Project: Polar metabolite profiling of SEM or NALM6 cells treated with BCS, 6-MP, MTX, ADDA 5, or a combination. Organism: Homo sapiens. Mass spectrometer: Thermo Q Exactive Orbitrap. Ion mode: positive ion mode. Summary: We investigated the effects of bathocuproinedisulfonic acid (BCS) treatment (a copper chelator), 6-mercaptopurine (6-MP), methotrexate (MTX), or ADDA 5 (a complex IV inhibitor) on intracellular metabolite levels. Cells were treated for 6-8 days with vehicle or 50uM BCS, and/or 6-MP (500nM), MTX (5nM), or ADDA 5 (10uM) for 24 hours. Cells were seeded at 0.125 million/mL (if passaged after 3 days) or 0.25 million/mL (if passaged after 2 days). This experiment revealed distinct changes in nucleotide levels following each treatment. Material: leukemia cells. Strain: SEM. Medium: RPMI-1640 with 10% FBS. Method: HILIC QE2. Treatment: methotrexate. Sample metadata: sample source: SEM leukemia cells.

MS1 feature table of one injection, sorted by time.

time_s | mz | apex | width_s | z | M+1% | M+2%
267 | 226.017 | 1.7e5 | 10 | - | - | -
269 | 217.082 | 5.2e5 | 19 | - | - | -
269 | 413.977 | 3.1e5 | 16 | - | - | -
272 | 252.098 | 2.1e5 | 30 | - | - | -
272 | 446.112 | 2.0e5 | 30 | - | - | -
272 | 421.335 | 1.6e5 | 10 | - | - | -
273 | 816.929 | 2.8e5 | 35 | - | - | -
273 | 362.080 | 2.4e5 | 12 | - | - | -
273 | 286.092 | 2.0e5 | 38 | - | - | -
273 | 304.114 | 1.9e5 | 12 | - | - | -
273 | 272.076 | 1.8e5 | 35 | - | - | -
273 | 128.034 | 1.8e5 | 36 | - | - | -
275 | 241.155 | 2.2e5 | 10 | - | - | -
275 | 215.074 | 1.6e5 | 13 | - | - | -
276 | 139.074 | 1.6e6 | 7 | - | - | -
276 | 100.063 | 1.5e6 | 6 | - | - | -
276 | 99.068 | 6.0e5 | 7 | - | - | -
276 | 124.051 | 5.9e5 | 25 | - | - | -
276 | 72.068 | 4.9e5 | 7 | - | - | -
276 | 80.049 | 1.6e5 | 22 | - | - | -
278 | 120.056 | 4.3e5 | 17 | - | - | -
279 | 179.027 | 3.3e5 | 6 | - | - | -
279 | 193.043 | 2.0e5 | 7 | - | - | -
282 | 166.109 | 1.5e6 | 14 | 1 | 6 | -
282 | 161.082 | 1.1e6 | 25 | - | - | -
282 | 196.119 | 8.7e5 | 14 | - | - | -
282 | 123.075 | 5.7e5 | 13 | - | - | -
282 | 204.124 | 5.4e5 | 12 | - | - | -
282 | 231.135 | 4.7e5 | 7 | - | - | -
282 | 194.140 | 3.9e5 | 13 | - | - | -
282 | 180.096 | 3.5e5 | 12 | - | - | -
282 | 243.135 | 2.6e5 | 22 | - | - | -
282 | 179.129 | 2.4e5 | 19 | - | - | -
282 | 206.140 | 2.3e5 | 12 | - | - | -
282 | 233.114 | 2.3e5 | 26 | - | - | -
282 | 224.114 | 1.7e5 | 12 | - | - | -
282 | 174.090 | 1.7e5 | 10 | - | - | -
283 | 142.098 | 1.4e6 | 25 | 1 | 7 | -
283 | 124.083 | 1.2e6 | 30 | - | - | -
283 | 192.124 | 1.1e6 | 12 | - | - | -
283 | 139.098 | 1.1e6 | 13 | - | - | -
283 | 190.109 | 1.0e6 | 12 | - | - | -
283 | 208.119 | 5.7e5 | 12 | - | - | -
283 | 177.114 | 4.8e5 | 16 | - | - | -
283 | 189.114 | 3.4e5 | 14 | - | - | -
283 | 217.120 | 2.8e5 | 17 | - | - | -
283 | 222.135 | 2.5e5 | 9 | - | - | -
285 | 73.076 | 9.7e5 | 9 | - | - | -
285 | 410.940 | 8.0e5 | 14 | - | - | -
285 | 192.087 | 7.7e5 | 20 | - | - | -
285 | 245.113 | 5.8e5 | 14 | - | - | -
285 | 158.092 | 5.2e5 | 12 | - | - | -
285 | 278.087 | 5.1e5 | 14 | 1 | 21 | -
285 | 158.045 | 3.7e5 | 12 | - | - | -
285 | 576.004 | 2.9e5 | 17 | - | - | -
285 | 152.034 | 2.1e5 | 116 | - | - | -
285 | 222.098 | 2.1e5 | 19 | - | - | -
285 | 102.074 | 2.0e5 | 32 | - | - | -
285 | 150.074 | 1.9e5 | 7 | - | - | -
285 | 200.093 | 1.9e5 | 26 | - | - | -
285 | 130.061 | 1.7e5 | 10 | - | - | -
285 | 266.113 | 1.7e5 | 23 | - | - | -
285 | 182.104 | 1.6e5 | 12 | - | - | -
285 | 209.092 | 1.5e5 | 20 | - | - | -
286 | 230.113 | 1.6e6 | 19 | 1 | 12 | -
286 | 100.087 | 4.3e5 | 6 | - | - | -
286 | 98.068 | 2.5e5 | 9 | - | - | -
286 | 124.102 | 1.9e5 | 20 | - | - | -
286 | 445.945 | 1.7e5 | 12 | - | - | -
286 | 200.184 | 1.7e5 | 65 | - | - | -
289 | 125.092 | 3.1e5 | 17 | - | - | -
289 | 135.079 | 1.9e5 | 13 | - | - | -
291 | 212.103 | 7.5e5 | 19 | - | - | -
291 | 180.066 | 6.4e5 | 20 | - | - | -
291 | 396.979 | 1.6e5 | 72 | - | - | -
291 | 162.090 | 1.6e5 | 28 | - | - | -
292 | 124.082 | 1.6e6 | 19 | - | - | -
292 | 202.090 | 2.3e5 | 33 | - | - | -
294 | 373.124 | 5.1e5 | 25 | - | - | -
294 | 288.090 | 2.5e5 | 32 | - | - | -
294 | 358.227 | 2.0e5 | 26 | - | - | -
295 | 150.128 | 1.5e5 | 65 | - | - | -
298 | 413.983 | 4.1e5 | 30 | - | - | -
299 | 172.106 | 1.1e6 | 17 | - | - | -
299 | 814.933 | 1.1e6 | 46 | 1 | 36 | -
299 | 128.101 | 1.0e6 | 22 | - | - | -
299 | 445.108 | 6.8e5 | 29 | - | - | -
299 | 184.061 | 6.1e5 | 29 | - | - | -
299 | 244.081 | 5.7e5 | 23 | - | - | -
299 | 760.583 | 5.2e5 | 25 | - | - | -
299 | 243.097 | 3.9e5 | 46 | - | - | -
299 | 278.113 | 3.0e5 | 17 | - | - | -
299 | 353.116 | 2.2e5 | 29 | - | - | -
299 | 187.181 | 1.9e5 | 17 | - | - | -
299 | 304.114 | 1.8e5 | 33 | - | - | -
299 | 361.124 | 1.6e5 | 33 | - | - | -
301 | 175.110 | 9.4e5 | 19 | - | - | -
301 | 111.081 | 4.4e5 | 16 | - | - | -
301 | 118.065 | 3.2e5 | 23 | - | - | -
301 | 169.069 | 2.3e5 | 23 | - | - | -
301 | 244.191 | 1.6e5 | 19 | - | - | -
302 | 544.033 | 5.1e5 | 22 | - | - | -
304 | 812.977 | 6.9e5 | 25 | - | - | -
305 | 149.064 | 5.8e5 | 43 | - | - | -
307 | 124.064 | 1.2e6 | 20 | - | - | -
307 | 273.119 | 9.0e5 | 25 | - | - | -
308 | 183.077 | 9.6e5 | 25 | - | - | -
309 | 309.065 | 1.7e6 | 35 | 1 | 14 | -
309 | 154.098 | 1.6e6 | 9 | - | - | -
309 | 220.118 | 1.6e6 | 81 | - | - | -
309 | 152.082 | 1.1e6 | 14 | - | - | -
309 | 175.098 | 9.7e5 | 9 | - | - | -
309 | 193.108 | 9.2e5 | 10 | - | - | -
309 | 294.054 | 8.7e5 | 9 | - | - | -
309 | 267.043 | 7.8e5 | 9 | - | - | -
309 | 134.071 | 7.1e5 | 13 | - | - | -
309 | 178.098 | 6.3e5 | 12 | - | - | -
309 | 191.093 | 6.2e5 | 9 | - | - | -
309 | 168.113 | 6.1e5 | 20 | - | - | -
309 | 139.087 | 6.1e5 | 9 | - | - | -
309 | 269.059 | 5.9e5 | 7 | - | - | -
309 | 150.055 | 5.9e5 | 20 | - | - | -
309 | 195.088 | 4.9e5 | 10 | - | - | -
309 | 282.054 | 4.8e5 | 45 | - | - | -
309 | 207.124 | 4.8e5 | 12 | - | - | -
309 | 205.108 | 4.7e5 | 13 | - | - | -
309 | 438.042 | 4.6e5 | 9 | - | - | -
309 | 232.119 | 4.4e5 | 7 | - | - | -
309 | 209.103 | 4.4e5 | 10 | - | - | -
309 | 187.098 | 4.4e5 | 14 | - | - | -
309 | 126.055 | 4.2e5 | 33 | - | - | -
309 | 280.075 | 4.1e5 | 9 | - | - | -
309 | 266.023 | 3.9e5 | 17 | - | - | -
309 | 139.123 | 3.7e5 | 6 | - | - | -
309 | 308.070 | 3.5e5 | 16 | - | - | -
309 | 211.119 | 3.4e5 | 16 | - | - | -
309 | 135.067 | 3.3e5 | 32 | - | - | -
309 | 162.103 | 3.2e5 | 12 | - | - | -
309 | 226.017 | 3.0e5 | 55 | - | - | -
309 | 291.118 | 2.8e5 | 26 | - | - | -
309 | 180.113 | 2.8e5 | 23 | - | - | -
309 | 173.082 | 2.7e5 | 22 | - | - | -
309 | 221.103 | 2.7e5 | 16 | - | - | -
309 | 187.108 | 2.6e5 | 23 | - | - | -
309 | 173.038 | 2.6e5 | 20 | - | - | -
309 | 477.017 | 2.5e5 | 43 | - | - | -
309 | 214.109 | 2.5e5 | 26 | - | - | -
309 | 335.080 | 2.5e5 | 14 | - | - | -
309 | 467.032 | 2.4e5 | 33 | - | - | -
309 | 180.077 | 2.4e5 | 16 | - | - | -
309 | 141.102 | 2.4e5 | 6 | - | - | -
309 | 176.082 | 2.3e5 | 17 | - | - | -
309 | 298.049 | 2.3e5 | 14 | - | - | -
309 | 140.071 | 2.2e5 | 38 | - | - | -
309 | 334.060 | 2.0e5 | 29 | - | - | -
309 | 182.045 | 2.0e5 | 27 | - | - | -
309 | 200.103 | 1.9e5 | 17 | - | - | -
309 | 152.118 | 1.9e5 | 25 | - | - | -
309 | 187.071 | 1.7e5 | 30 | - | - | -
309 | 224.103 | 1.6e5 | 13 | - | - | -
311 | 379.972 | 5.1e5 | 46 | - | - | -
311 | 196.108 | 3.3e5 | 13 | - | - | -
311 | 295.049 | 2.9e5 | 25 | - | - | -
311 | 493.048 | 2.1e5 | 43 | - | - | -
311 | 163.050 | 1.7e5 | 39 | - | - | -
312 | 101.035 | 7.0e5 | 13 | - | - | -
312 | 124.051 | 6.3e5 | 10 | - | - | -
312 | 124.096 | 3.4e5 | 16 | - | - | -
312 | 135.080 | 2.3e5 | 29 | - | - | -
312 | 162.090 | 1.8e5 | 48 | - | - | -
314 | 202.071 | 1.4e6 | 22 | - | - | -
314 | 138.055 | 1.3e6 | 26 | - | - | -
314 | 452.021 | 1.1e6 | 12 | - | - | -
314 | 111.067 | 1.0e6 | 13 | - | - | -
314 | 186.095 | 9.5e5 | 26 | - | - | -
314 | 791.966 | 9.1e5 | 14 | 1 | 32 | 26
314 | 76.039 | 5.7e5 | 13 | - | - | -
314 | 518.044 | 5.5e5 | 13 | 1 | 26 | -
314 | 115.050 | 5.2e5 | 13 | - | - | -
314 | 166.050 | 4.5e5 | 33 | - | - | -
314 | 179.064 | 2.9e5 | 121 | - | - | -
314 | 202.095 | 2.5e5 | 22 | - | - | -
314 | 380.984 | 2.1e5 | 19 | - | - | -
314 | 306.054 | 2.1e5 | 25 | - | - | -
314 | 190.071 | 2.1e5 | 32 | - | - | -
314 | 189.087 | 1.9e5 | 35 | - | - | -
314 | 151.050 | 1.5e5 | 13 | - | - | -
315 | 520.059 | 2.7e5 | 46 | - | - | -
315 | 274.103 | 2.6e5 | 45 | - | - | -
315 | 395.971 | 1.6e5 | 30 | - | - | -
317 | 124.082 | 1.8e6 | 14 | - | - | -
317 | 124.091 | 1.4e6 | 17 | - | - | -
317 | 99.068 | 4.5e5 | 19 | - | - | -
317 | 483.043 | 2.5e5 | 33 | - | - | -
318 | 126.087 | 1.8e5 | 16 | - | - | -
318 | 306.263 | 1.5e5 | 29 | - | - | -
320 | 225.087 | 9.1e5 | 20 | - | - | -
322 | 88.076 | 1.5e6 | 20 | - | - | -
324 | 117.066 | 9.1e5 | 6 | - | - | -
324 | 74.096 | 9.1e5 | 12 | - | - | -
